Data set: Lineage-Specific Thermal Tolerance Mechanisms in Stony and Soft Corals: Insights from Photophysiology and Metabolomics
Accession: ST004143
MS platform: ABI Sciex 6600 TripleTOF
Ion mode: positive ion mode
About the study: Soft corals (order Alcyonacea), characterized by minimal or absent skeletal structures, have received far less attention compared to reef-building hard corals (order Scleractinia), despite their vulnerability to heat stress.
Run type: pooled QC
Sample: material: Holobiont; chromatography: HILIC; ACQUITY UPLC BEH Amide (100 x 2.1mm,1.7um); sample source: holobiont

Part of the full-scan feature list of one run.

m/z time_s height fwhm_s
154.014 35 7.6e7 5
528.183 35 6.8e7 3
560.286 35 6.7e7 3
562.301 35 6.6e7 3
516.195 35 6.4e7 3
517.203 35 4.9e7 3
515.224 35 4.3e7 3
180.029 35 3.6e7 9
386.135 35 3.1e7 2
469.182 35 3.1e7 3
410.156 35 3.1e7 5
315.195 35 2.8e7 3
542.275 35 2.6e7 3
447.197 35 1.8e7 3
472.193 35 1.8e7 3
487.193 35 1.7e7 3
510.248 35 1.7e7 4
290.123 35 6.7e8 4
258.097 35 2.8e8 4
391.150 35 2.5e8 3
212.055 35 6.5e7 4
136.003 35 3.4e7 5
484.193 35 3.1e7 3
228.087 35 2.6e7 4
514.167 35 2.5e7 3
519.183 35 2.3e7 3
184.060 35 2.2e7 4
276.108 35 2.1e7 3
213.076 35 1.9e7 5
411.176 35 1.9e7 4
353.244 35 1.9e7 2
459.197 35 1.8e7 4
499.193 35 1.6e7 7
489.208 36 2.4e8 3
168.029 36 1.5e8 3
376.160 36 1.2e8 2
196.060 36 1.0e8 3
783.293 36 1.0e8 3
226.071 36 5.8e7 9
647.257 36 3.9e7 3
260.113 36 1.6e7 3
658.246 37 5.3e8 3
522.208 37 5.1e8 3
475.192 37 5.0e8 3
272.113 37 4.1e8 3
182.045 37 2.7e8 3
557.246 37 1.6e8 3
633.241 37 9.2e7 3
668.278 37 4.6e7 2
150.019 37 4.5e7 2
492.198 37 3.5e7 3
445.182 37 3.5e7 5
598.225 37 3.3e7 5
562.201 37 3.0e7 3
371.144 37 3.0e7 2
494.214 37 2.8e7 3
415.209 37 2.7e7 3
476.167 37 2.5e7 3
73.139 37 2.4e7 3
242.102 37 2.3e7 3
457.182 37 1.9e7 3
397.161 37 1.5e9 3
508.193 37 7.4e8 3
240.181 37 5.3e8 2
543.230 37 2.1e8 3
223.154 37 1.8e8 2
365.134 37 1.3e8 3
437.153 37 7.8e7 3
644.230 37 6.0e7 3
325.140 37 5.0e7 4
245.136 37 4.8e7 2
369.166 37 4.7e7 3
461.177 37 4.6e7 3
319.092 37 4.3e7 3
462.151 37 4.2e7 3
548.186 37 3.9e7 2
480.198 37 3.8e7 3
478.182 37 3.3e7 3
584.209 37 3.3e7 3
453.127 37 3.3e7 3
147.102 37 2.7e7 2
392.144 37 2.6e7 7
353.171 37 2.4e7 3
291.098 37 2.4e7 3
436.172 37 2.3e7 3
628.234 37 2.0e7 5
404.146 37 2.0e7 5
409.160 37 1.8e7 6
351.119 38 2.6e8 5
427.171 38 2.2e8 2
432.198 38 1.7e8 4
279.098 38 8.2e7 5
454.374 38 7.7e7 2
344.134 38 6.0e7 3
367.150 38 5.7e7 3
446.214 38 4.6e7 5
395.145 38 4.6e7 3
336.119 38 4.5e7 3
322.103 38 4.0e7 3
494.177 38 3.5e7 3
307.129 38 3.1e7 5
542.275 38 3.1e7 3
413.154 38 2.5e7 3
383.145 39 2.4e9 3
337.103 39 4.5e8 3
418.182 39 3.1e8 3
401.156 39 2.2e8 3
503.188 39 1.8e8 2
265.082 39 1.6e8 3
441.337 39 1.5e8 3
165.091 39 1.5e8 3
442.182 39 1.4e8 3
309.108 39 1.2e8 3
311.124 39 1.2e8 3
355.150 39 9.4e7 3
277.082 39 8.3e7 3
542.427 39 7.9e7 3
400.172 39 7.6e7 3
423.138 39 7.6e7 5
498.400 39 7.5e7 2
323.124 39 7.1e7 4
293.113 39 6.7e7 3
428.166 39 6.4e7 4
414.187 39 6.1e7 3
517.203 39 5.9e7 3
339.155 39 5.7e7 3
485.177 39 5.2e7 3
305.077 39 5.2e7 3
233.056 39 4.1e7 4
459.347 39 4.0e7 3
439.112 39 3.3e7 5
444.199 39 2.8e7 3
235.071 39 2.7e7 3
473.177 39 2.4e7 6
412.171 39 2.2e7 3
247.071 39 2.2e7 4
396.176 39 2.1e7 3
458.213 39 1.9e7 3
295.092 39 1.9e7 3
377.305 39 1.5e8 3
349.274 39 1.4e8 3
353.135 39 1.2e8 3
369.129 39 1.1e8 3
526.203 39 7.5e7 4
267.098 39 6.0e7 5
168.066 39 5.3e7 4
289.139 39 5.1e7 3
457.331 39 3.1e7 4
271.129 39 3.1e7 2
378.130 39 3.1e7 5
302.135 39 3.0e7 4
469.181 39 2.9e7 3
140.034 39 2.8e7 4
307.092 39 2.7e7 5
379.195 39 2.5e7 2
388.172 39 2.3e7 3
323.088 39 2.3e7 3
331.227 39 2.1e7 3
154.050 39 1.9e7 4
358.161 39 1.8e7 3
367.285 39 1.7e7 2
512.188 39 1.7e7 3
439.321 39 1.6e7 3
407.292 40 3.8e7 3
333.243 40 3.6e7 3
298.090 40 2.8e7 7
246.097 40 2.1e7 3
275.124 41 1.3e8 4
257.113 41 4.6e7 4
686.277 41 2.9e7 7
549.220 41 2.2e7 9
384.176 41 2.1e7 10
665.267 42 8.8e7 10
679.283 42 5.7e7 10
811.325 42 2.0e7 9
358.368 43 4.3e7 12
356.352 43 1.8e7 6
271.093 43 4.6e7 4
330.337 45 1.3e8 7
419.166 45 3.5e7 3
302.305 47 8.7e7 7
612.240 47 2.2e7 5
598.225 47 2.7e7 7
630.479 47 2.1e7 4
381.300 47 1.8e7 3
372.384 48 5.3e7 6
483.209 48 2.7e7 7
346.332 48 1.7e7 7
633.452 49 1.9e7 5
812.531 49 1.8e7 5
635.467 49 1.6e7 5
607.436 49 5.6e7 3
333.243 49 5.6e7 4
786.515 49 4.6e7 3
298.103 49 3.6e7 13
674.506 49 3.6e7 3
344.353 49 3.5e7 6
331.227 49 2.4e7 5
438.358 49 1.8e7 6
378.191 50 2.2e8 3
609.452 50 3.3e7 3
788.530 50 2.7e7 3
335.258 50 2.2e7 3
411.311 51 5.9e7 3
718.532 51 3.2e7 3
303.119 51 2.9e7 10
377.305 52 9.0e7 5
289.140 52 4.4e7 3
271.129 52 2.1e7 3
395.316 53 3.9e7 5
362.327 53 2.5e7 9
762.558 53 2.5e7 3
275.124 55 1.2e8 4
383.279 55 1.0e8 5
257.113 55 3.6e7 4
358.161 55 5.9e7 7
381.300 55 3.3e7 5
806.584 55 1.7e7 5
349.274 56 1.5e8 6
319.150 56 1.7e7 5
367.285 57 7.4e7 6
473.177 57 1.6e7 7
395.145 58 2.6e7 4
365.269 58 1.6e7 7
165.091 58 2.0e7 5
203.103 60 4.9e7 7
246.097 60 4.1e7 5
411.311 60 2.3e7 5
289.103 62 1.6e7 7
438.358 63 3.2e7 4
356.352 64 3.2e7 6
358.368 65 9.3e7 7
383.279 66 5.0e7 5
291.229 66 3.3e7 7
526.204 67 4.3e7 9
330.337 68 3.3e8 7
407.292 68 1.0e8 8
424.319 68 1.6e7 8
98.984 68 1.6e7 9
393.277 68 1.8e7 8
374.363 70 2.4e7 7
302.305 71 3.0e8 7
99.055 72 1.6e7 114
346.332 72 2.3e7 7
274.274 75 9.0e8 8
318.300 77 2.8e8 7
362.327 77 8.0e7 9
372.384 78 1.3e8 9
358.368 80 9.2e7 9
204.087 80 6.7e7 18
344.352 81 1.1e8 8
246.243 82 4.0e7 6
570.398 83 2.4e7 13
548.416 84 1.7e7 12
872.603 86 6.6e7 27
873.607 88 4.1e7 24
401.156 92 1.0e8 17
218.211 92 3.2e7 5
83.061 92 2.4e7 80
97.076 92 1.8e7 98
406.353 93 3.6e7 8
351.253 97 4.4e7 9
546.400 104 2.7e7 7
568.382 104 2.0e7 7
355.150 105 5.9e7 58
387.140 106 1.9e7 21
528.317 113 2.9e7 7
88.956 113 1.7e7 18
800.603 113 4.0e8 20
349.237 113 1.1e8 7
257.190 113 3.8e7 7
533.272 113 3.5e7 7
766.619 113 1.8e7 8
351.253 114 4.1e7 7
768.590 115 8.8e7 27
598.429 116 3.9e7 8
220.061 117 6.9e7 10
100.112 117 3.9e7 8
198.079 118 2.1e9 9
236.035 118 2.6e7 10
576.447 118 2.1e7 7
315.195 119 1.7e8 7
614.206 119 3.4e7 9
417.134 119 2.7e7 9
242.117 119 1.7e7 8
118.123 119 4.1e8 8
138.055 120 5.8e7 7
204.087 121 2.0e8 9
186.076 121 5.4e7 9
126.055 121 4.3e7 9
84.044 121 4.3e7 9
401.156 121 4.2e7 11
144.066 121 1.8e7 9
570.398 122 9.5e7 5
548.416 122 6.2e7 5
290.269 122 3.7e7 26
154.053 122 2.2e7 7
136.087 122 2.0e7 21
812.616 123 1.6e7 11
361.245 126 5.2e7 11
828.611 128 2.0e7 16
83.060 129 2.0e7 30
230.102 131 2.9e7 48
704.582 131 2.8e7 13
833.573 131 2.0e7 3
939.547 132 2.9e7 3
312.362 134 4.9e7 3
284.331 136 2.4e7 3
664.552 136 2.1e7 9
443.233 136 9.2e7 3
878.568 138 4.7e7 3
256.300 138 4.4e7 3
872.603 139 3.8e8 3
500.395 139 2.6e7 5
96.956 139 1.6e7 3
228.268 140 3.7e7 3
496.363 140 2.4e7 5
846.585 141 1.7e7 3
796.621 142 8.1e8 4
794.605 142 4.8e7 5
88.514 142 3.7e7 4
818.603 142 3.2e7 5
88.625 142 1.8e7 4
782.605 142 2.0e8 5
184.073 142 3.8e7 6
820.571 142 3.1e7 3
752.557 142 1.8e7 6
768.589 143 2.3e8 5
292.181 143 1.1e8 3
822.585 143 1.6e7 4
766.574 143 1.6e7 5
800.603 144 1.4e9 4
88.956 144 6.3e7 3
89.068 144 3.5e7 4
772.572 145 2.8e7 3
774.587 145 2.4e7 3
334.295 145 2.0e7 10
810.598 146 2.4e7 4
454.364 146 2.1e7 3
812.616 148 3.9e7 3
415.171 148 1.9e7 3
274.274 149 2.3e8 3
732.613 149 3.2e7 6
842.589 149 2.0e7 3
758.629 149 1.7e7 7
704.582 150 8.8e7 5
730.598 150 3.1e7 8
252.109 150 2.7e7 5
776.582 150 1.9e7 4
136.062 150 1.9e7 5
828.612 150 4.4e7 5
706.597 150 3.5e7 7
716.583 150 3.3e7 7
718.597 150 1.8e7 6
692.582 151 6.1e7 5
702.567 151 5.0e7 8
694.597 152 5.7e7 6
230.248 152 2.7e7 3
690.566 152 2.3e7 7
714.567 152 1.7e7 5
680.582 152 9.9e7 5
678.567 152 8.7e7 5
664.552 152 6.4e7 5
710.629 152 3.3e7 8
666.567 153 1.1e8 6
696.613 153 7.1e7 5
708.613 153 2.9e7 7
676.551 153 2.5e7 7
648.520 153 1.7e7 6
682.598 154 2.2e8 5
726.567 154 2.5e7 5
668.583 154 2.5e8 6
650.536 154 7.1e7 5
636.521 154 3.4e7 5
654.567 155 3.8e8 5
652.551 155 1.3e8 6
184.064 155 1.2e8 6
116.107 155 3.8e7 3
688.552 155 2.5e7 7
104.107 155 2.4e7 5
72.730 155 1.7e7 3
640.551 156 2.7e8 6
624.520 156 8.4e7 5
698.535 156 3.1e7 3
622.504 156 1.7e7 4
127.087 156 1.6e7 14
140.002 156 1.6e7 14
196.064 156 2.0e8 5
612.520 156 9.1e7 6
674.535 156 2.8e7 5
165.051 156 2.5e7 13
626.536 157 3.6e8 4
638.536 157 1.4e8 7
282.191 158 1.8e9 3
287.146 158 4.3e7 3
303.120 158 4.0e7 3
265.165 158 1.8e7 3
177.112 158 1.7e7 3
296.207 158 5.4e7 3
979.539 158 2.3e7 5
